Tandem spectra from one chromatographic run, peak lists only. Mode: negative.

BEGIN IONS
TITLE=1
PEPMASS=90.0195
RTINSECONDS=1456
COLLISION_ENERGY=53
53.781 100
77.946 99
70.431 93
58.615 93
50.854 91
53.751 79
END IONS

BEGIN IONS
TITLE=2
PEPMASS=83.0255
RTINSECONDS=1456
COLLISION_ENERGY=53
83.026 100
72.012 42
64.951 38
69.119 33
61.550 31
68.584 30
END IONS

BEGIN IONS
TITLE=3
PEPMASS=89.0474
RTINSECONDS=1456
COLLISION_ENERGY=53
71.014 100
87.009 61
END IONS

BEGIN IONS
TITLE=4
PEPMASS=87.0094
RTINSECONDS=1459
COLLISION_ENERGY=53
87.009 100
64.774 35
84.070 33
84.230 31
59.055 30
76.120 29
63.525 29
END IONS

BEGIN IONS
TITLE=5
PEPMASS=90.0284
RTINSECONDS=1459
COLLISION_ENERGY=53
90.028 100
72.018 7
78.918 5
87.848 5
END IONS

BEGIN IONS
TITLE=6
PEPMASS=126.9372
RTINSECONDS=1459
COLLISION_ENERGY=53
82.946 100
89.130 13
94.307 12
50.937 12
63.711 12
84.286 10
55.304 10
91.624 10
51.191 9
50.641 8
END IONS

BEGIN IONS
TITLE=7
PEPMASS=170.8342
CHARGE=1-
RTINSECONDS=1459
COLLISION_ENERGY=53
170.834 100
72.057 19
126.883 19
168.099 17
END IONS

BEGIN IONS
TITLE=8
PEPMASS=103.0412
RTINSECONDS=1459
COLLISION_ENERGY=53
59.014 100
103.041 74
73.029 38
67.091 29
51.938 28
75.990 28
END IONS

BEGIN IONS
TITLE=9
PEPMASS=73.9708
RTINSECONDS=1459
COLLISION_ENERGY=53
64.943 100
60.358 98
54.055 97
END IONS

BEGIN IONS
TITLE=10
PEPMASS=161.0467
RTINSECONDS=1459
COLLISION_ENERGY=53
96.168 100
129.668 97
87.338 91
94.584 88
55.532 84
59.703 83
70.659 83
END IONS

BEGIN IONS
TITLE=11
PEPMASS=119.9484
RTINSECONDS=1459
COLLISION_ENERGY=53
61.988 100
90.685 22
63.520 21
57.826 20
74.099 19
79.064 19
80.581 18
END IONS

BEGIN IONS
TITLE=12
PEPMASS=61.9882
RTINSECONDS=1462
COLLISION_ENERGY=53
61.988 100
END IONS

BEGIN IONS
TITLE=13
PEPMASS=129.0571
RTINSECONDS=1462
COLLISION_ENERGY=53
84.944 100
91.975 63
122.006 55
57.034 46
END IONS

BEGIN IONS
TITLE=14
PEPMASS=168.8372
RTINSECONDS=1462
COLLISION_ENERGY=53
168.837 100
84.074 41
117.088 38
91.867 35
95.909 34
END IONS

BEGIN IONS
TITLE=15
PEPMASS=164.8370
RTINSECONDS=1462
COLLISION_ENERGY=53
164.837 100
67.771 33
129.257 32
101.732 31
150.017 31
END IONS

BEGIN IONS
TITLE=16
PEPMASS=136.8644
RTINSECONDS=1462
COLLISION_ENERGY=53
93.035 100
136.864 78
91.974 21
END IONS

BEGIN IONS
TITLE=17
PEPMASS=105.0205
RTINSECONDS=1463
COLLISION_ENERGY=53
62.990 100
59.951 97
51.031 88
END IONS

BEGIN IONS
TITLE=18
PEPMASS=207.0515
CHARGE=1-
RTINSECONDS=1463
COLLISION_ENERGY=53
197.374 100
81.780 100
99.468 97
53.029 93
61.546 78
53.842 78
END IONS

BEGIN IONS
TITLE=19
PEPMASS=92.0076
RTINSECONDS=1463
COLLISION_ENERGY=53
74.024 100
67.749 75
82.860 65
81.675 63
75.727 63
56.621 57
73.097 55
END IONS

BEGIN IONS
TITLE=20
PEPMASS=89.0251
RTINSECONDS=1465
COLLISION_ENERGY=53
89.025 100
71.014 3
87.009 2
END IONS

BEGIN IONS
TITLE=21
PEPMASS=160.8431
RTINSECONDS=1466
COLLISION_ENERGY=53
160.844 100
119.137 13
70.052 13
55.973 12
54.998 12
129.065 11
60.086 11
END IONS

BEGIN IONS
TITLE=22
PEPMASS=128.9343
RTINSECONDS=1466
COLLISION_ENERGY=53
84.944 100
107.238 64
103.337 64
114.261 59
87.004 55
75.328 52
60.238 52
66.803 47
50.359 47
56.167 45
END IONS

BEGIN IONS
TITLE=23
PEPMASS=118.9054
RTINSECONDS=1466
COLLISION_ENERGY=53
107.335 100
69.639 94
52.629 93
53.458 93
65.200 92
56.991 89
END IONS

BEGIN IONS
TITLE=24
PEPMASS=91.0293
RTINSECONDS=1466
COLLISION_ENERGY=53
91.029 100
84.258 57
60.672 49
77.506 49
54.120 45
59.247 43
52.380 41
END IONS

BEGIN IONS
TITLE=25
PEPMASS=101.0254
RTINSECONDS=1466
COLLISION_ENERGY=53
59.659 100
END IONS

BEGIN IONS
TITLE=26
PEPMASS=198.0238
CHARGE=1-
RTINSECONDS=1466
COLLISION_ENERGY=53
61.988 100
180.088 45
63.962 45
85.954 39
70.043 34
80.018 34
END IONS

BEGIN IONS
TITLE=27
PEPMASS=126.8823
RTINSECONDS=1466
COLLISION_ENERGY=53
82.947 100
124.550 26
86.900 25
98.189 23
75.293 22
82.355 21
81.435 21
51.706 19
END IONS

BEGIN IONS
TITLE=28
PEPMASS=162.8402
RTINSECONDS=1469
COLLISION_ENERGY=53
162.840 100
84.346 12
64.190 11
50.260 11
75.270 11
57.527 11
98.118 11
68.283 10
60.457 10
66.584 9
END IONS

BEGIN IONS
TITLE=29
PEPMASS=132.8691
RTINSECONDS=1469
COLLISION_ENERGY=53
132.869 100
55.899 8
66.071 8
54.082 6
END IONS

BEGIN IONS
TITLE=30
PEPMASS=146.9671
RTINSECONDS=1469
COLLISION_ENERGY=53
61.988 100
102.950 10
89.025 6
87.926 6
93.117 4
END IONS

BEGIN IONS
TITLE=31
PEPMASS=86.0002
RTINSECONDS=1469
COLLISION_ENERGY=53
86.000 100
80.622 53
83.899 39
52.766 39
51.754 39
END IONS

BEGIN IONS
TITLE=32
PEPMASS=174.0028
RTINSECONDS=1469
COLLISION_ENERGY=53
61.988 100
91.974 17
74.294 11
63.569 11
83.841 11
73.733 10
60.263 10
62.937 10
51.601 10
89.856 10
END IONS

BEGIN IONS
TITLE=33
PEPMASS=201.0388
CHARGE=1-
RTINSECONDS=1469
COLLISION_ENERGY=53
89.025 100
93.411 29
62.435 25
END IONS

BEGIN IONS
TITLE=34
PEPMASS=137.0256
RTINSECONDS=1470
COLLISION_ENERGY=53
93.035 100
89.808 20
53.820 19
52.898 19
END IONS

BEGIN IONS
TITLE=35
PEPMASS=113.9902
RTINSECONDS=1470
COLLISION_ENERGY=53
78.077 100
54.217 95
88.345 92
68.510 89
52.608 87
50.093 86
67.997 85
54.276 84
57.260 80
55.689 75
END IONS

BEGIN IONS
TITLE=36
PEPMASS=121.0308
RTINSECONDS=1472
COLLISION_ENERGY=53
121.031 100
88.631 13
109.383 12
95.209 12
103.678 11
89.124 10
END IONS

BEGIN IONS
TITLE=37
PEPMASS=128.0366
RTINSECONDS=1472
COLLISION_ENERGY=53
128.037 100
105.163 49
63.720 49
108.679 48
74.995 46
62.937 43
52.845 43
56.595 42
END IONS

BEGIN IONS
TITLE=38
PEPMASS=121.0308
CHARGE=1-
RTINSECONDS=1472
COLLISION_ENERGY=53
94.031 100
61.988 52
87.503 38
118.813 36
71.466 33
110.173 32
59.817 31
59.908 30
54.326 30
51.821 28
END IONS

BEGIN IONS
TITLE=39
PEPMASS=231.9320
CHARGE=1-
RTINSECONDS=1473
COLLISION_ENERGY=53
99.927 100
129.386 83
67.954 82
60.258 80
58.164 79
102.684 79
70.981 78
END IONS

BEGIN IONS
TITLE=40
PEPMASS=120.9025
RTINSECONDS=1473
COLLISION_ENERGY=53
91.975 100
65.930 88
81.038 83
59.058 68
END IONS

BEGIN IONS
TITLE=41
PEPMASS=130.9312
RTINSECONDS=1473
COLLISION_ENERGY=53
68.275 100
126.823 97
57.061 73
59.650 65
END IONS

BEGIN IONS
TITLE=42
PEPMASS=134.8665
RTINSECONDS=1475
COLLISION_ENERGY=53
134.867 100
97.184 10
68.831 10
115.868 10
66.285 9
71.560 9
69.737 9
54.202 9
END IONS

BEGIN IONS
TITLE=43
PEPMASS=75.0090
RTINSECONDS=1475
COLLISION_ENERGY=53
75.009 100
61.462 9
69.380 9
68.400 8
END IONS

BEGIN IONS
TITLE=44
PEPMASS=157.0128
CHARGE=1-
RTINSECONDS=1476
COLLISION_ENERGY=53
89.025 100
122.153 24
112.141 24
END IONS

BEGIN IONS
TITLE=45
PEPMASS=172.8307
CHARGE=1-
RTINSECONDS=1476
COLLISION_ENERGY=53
172.832 100
121.094 31
85.040 29
111.854 29
87.123 27
END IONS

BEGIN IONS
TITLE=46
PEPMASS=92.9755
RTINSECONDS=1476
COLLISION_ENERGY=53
65.015 100
75.596 98
64.979 93
50.304 89
59.419 75
END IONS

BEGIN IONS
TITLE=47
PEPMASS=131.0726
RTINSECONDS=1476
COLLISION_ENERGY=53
85.066 100
131.073 84
86.941 66
90.099 60
124.166 57
89.975 55
87.046 54
END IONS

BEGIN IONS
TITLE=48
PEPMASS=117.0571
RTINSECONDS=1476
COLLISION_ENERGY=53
99.927 100
71.514 29
62.336 28
63.155 28
53.628 26
END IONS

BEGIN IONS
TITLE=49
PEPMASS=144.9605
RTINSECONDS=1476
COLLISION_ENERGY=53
84.616 100
92.384 90
110.942 88
109.103 88
65.568 85
83.087 82
88.705 80
52.345 79
68.602 78
75.150 71
67.630 71
END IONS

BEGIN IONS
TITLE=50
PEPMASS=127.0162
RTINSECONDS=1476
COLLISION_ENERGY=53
82.947 100
61.764 21
99.593 19
64.071 17
END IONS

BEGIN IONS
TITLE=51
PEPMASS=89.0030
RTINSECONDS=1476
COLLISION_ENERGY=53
71.014 100
87.010 48
END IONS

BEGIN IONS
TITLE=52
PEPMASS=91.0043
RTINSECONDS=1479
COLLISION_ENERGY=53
63.920 100
75.819 87
END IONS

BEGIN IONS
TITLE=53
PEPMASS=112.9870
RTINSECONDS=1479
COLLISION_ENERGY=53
68.996 100
69.034 5
56.855 3
63.317 3
52.244 3
END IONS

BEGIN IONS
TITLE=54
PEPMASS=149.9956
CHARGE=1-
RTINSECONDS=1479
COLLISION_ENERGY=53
106.006 100
149.996 92
121.111 73
76.052 61
END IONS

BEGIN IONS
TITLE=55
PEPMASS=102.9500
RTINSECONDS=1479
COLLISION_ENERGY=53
59.014 100
57.034 33
61.903 31
89.063 30
73.030 29
END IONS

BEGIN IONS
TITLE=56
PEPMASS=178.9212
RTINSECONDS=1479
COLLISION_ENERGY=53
57.975 100
152.936 93
74.640 83
END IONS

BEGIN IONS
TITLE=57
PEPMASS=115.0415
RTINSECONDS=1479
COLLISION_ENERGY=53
82.058 100
89.340 88
61.312 84
101.515 82
END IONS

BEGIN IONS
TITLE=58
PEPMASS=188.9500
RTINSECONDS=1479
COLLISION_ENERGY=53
169.622 100
95.883 93
154.735 90
179.529 88
79.192 80
84.688 78
74.413 78
71.059 74
72.743 73
75.390 71
END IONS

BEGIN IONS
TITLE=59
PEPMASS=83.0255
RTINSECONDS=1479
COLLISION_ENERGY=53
83.026 100
76.445 38
72.086 37
54.301 36
67.091 36
END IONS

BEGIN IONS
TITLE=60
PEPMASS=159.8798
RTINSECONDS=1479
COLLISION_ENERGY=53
143.952 100
92.705 91
76.415 90
82.493 86
50.676 67
53.342 63
END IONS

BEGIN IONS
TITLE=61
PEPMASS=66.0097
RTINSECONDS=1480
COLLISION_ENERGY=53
66.010 100
53.231 8
50.287 7
END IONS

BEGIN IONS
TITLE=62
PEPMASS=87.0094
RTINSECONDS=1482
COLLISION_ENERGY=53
87.009 100
79.710 29
83.937 28
56.368 26
50.869 24
END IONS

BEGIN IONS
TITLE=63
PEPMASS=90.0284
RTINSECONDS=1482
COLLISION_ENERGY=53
90.029 100
85.266 6
76.666 6
61.261 5
83.761 5
51.519 5
51.461 4
END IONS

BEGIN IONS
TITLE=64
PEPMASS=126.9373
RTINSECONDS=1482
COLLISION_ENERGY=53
82.947 100
70.676 15
103.663 13
107.412 12
69.293 12
50.609 11
59.230 11
50.016 11
END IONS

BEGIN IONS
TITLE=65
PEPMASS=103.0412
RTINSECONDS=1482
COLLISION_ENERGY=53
103.041 100
59.014 90
57.034 55
97.113 37
66.952 37
75.915 36
END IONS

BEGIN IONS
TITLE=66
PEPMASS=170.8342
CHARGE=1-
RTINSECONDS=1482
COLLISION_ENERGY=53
170.835 100
126.883 49
71.212 34
106.477 34
60.690 33
56.805 32
53.390 29
END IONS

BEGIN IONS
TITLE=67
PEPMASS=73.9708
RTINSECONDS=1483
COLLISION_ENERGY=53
71.486 100
73.970 86
59.395 84
68.888 84
67.185 83
56.078 78
END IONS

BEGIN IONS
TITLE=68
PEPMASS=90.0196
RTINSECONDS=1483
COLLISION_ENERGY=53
87.342 100
52.444 88
62.178 84
83.525 82
85.836 81
78.359 78
78.468 75
57.462 72
END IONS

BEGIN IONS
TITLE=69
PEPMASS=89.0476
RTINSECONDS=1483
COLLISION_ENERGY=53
71.014 100
87.009 63
END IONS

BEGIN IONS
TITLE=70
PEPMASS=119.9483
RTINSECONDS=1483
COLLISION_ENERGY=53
61.988 100
103.040 19
106.847 18
86.951 17
64.002 15
END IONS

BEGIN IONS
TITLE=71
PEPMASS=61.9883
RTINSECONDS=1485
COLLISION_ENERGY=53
61.988 100
END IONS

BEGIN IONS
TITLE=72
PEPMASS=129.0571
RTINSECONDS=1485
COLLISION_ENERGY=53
84.944 100
118.571 36
127.461 36
83.519 31
72.552 30
67.195 30
86.402 30
52.764 29
END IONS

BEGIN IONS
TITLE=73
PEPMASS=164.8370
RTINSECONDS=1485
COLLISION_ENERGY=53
164.837 100
149.923 41
104.058 37
57.357 32
74.726 32
57.417 32
END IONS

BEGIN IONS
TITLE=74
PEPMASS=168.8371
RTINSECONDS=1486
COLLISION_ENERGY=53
168.837 100
119.701 86
56.739 76
END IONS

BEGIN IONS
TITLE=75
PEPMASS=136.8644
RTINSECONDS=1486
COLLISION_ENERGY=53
136.864 100
93.035 93
128.143 31
84.893 28
END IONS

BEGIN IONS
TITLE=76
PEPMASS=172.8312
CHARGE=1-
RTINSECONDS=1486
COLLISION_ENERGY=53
172.832 100
154.949 86
94.028 38
85.995 36
72.885 34
END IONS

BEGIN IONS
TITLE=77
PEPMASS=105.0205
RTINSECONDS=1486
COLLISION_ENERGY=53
67.164 100
101.657 97
88.529 87
51.487 78
60.110 77
54.108 75
END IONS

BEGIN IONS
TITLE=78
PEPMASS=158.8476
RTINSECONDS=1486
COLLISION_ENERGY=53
142.789 100
146.528 90
85.866 89
51.368 79
61.306 74
END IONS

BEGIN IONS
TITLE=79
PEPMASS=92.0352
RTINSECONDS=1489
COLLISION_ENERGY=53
92.035 100
69.184 4
83.239 4
82.044 3
66.326 3
54.245 3
END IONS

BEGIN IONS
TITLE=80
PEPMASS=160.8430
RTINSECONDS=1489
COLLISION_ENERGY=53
160.843 100
144.690 8
129.504 8
102.742 7
54.730 7
END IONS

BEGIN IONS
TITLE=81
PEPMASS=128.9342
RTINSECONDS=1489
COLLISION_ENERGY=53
84.944 100
101.666 63
98.561 59
77.593 57
106.630 56
82.840 54
73.047 53
100.041 51
59.200 48
END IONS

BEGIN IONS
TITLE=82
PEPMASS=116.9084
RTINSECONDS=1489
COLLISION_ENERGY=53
99.927 100
99.920 19
55.936 18
END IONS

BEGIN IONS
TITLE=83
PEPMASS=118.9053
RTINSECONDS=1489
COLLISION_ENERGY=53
115.612 100
114.963 85
54.013 82
62.053 81
END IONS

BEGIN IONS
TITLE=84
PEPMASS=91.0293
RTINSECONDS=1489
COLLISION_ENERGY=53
91.030 100
76.510 50
51.078 34
75.559 34
56.358 32
57.190 31
END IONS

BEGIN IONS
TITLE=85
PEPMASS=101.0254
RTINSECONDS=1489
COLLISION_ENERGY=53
75.465 100
86.029 98
50.424 95
71.707 89
56.487 85
50.172 80
53.340 73
56.484 73
54.141 67
END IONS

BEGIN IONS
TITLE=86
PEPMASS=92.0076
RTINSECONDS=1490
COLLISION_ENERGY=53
77.243 100
76.817 91
57.854 87
58.335 83
51.372 81
51.144 74
END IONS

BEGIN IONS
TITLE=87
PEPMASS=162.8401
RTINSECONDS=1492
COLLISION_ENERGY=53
162.840 100
56.056 7
72.983 7
53.011 6
END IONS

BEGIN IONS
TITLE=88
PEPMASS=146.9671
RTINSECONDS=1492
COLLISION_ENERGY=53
61.988 100
89.025 7
102.950 6
87.926 6
70.048 4
107.113 4
52.042 3
END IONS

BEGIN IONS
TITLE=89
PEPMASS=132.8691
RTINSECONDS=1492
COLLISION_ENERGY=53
132.869 100
91.686 7
125.705 7
61.861 6
64.999 6
60.512 6
55.084 6
72.844 6
END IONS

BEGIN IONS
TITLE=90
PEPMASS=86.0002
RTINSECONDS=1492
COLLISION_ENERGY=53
86.000 100
70.474 78
82.035 74
59.262 59
74.755 59
64.977 54
61.618 53
77.787 50
END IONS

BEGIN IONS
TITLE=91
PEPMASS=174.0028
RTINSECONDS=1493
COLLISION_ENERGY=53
61.988 100
103.336 9
117.058 9
131.055 8
END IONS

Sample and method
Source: Rattus norvegicus
Mass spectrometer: Thermo Q Exactive Orbitrap
Material: serum
Treatment: vehicle (saline)
Time: 3 weeks treatment
Health: control (group housed)
Sample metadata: chromatography: HILIC; SeQuant ZIC-HILIC (150 x 2.1mm,5um); group: Control
Data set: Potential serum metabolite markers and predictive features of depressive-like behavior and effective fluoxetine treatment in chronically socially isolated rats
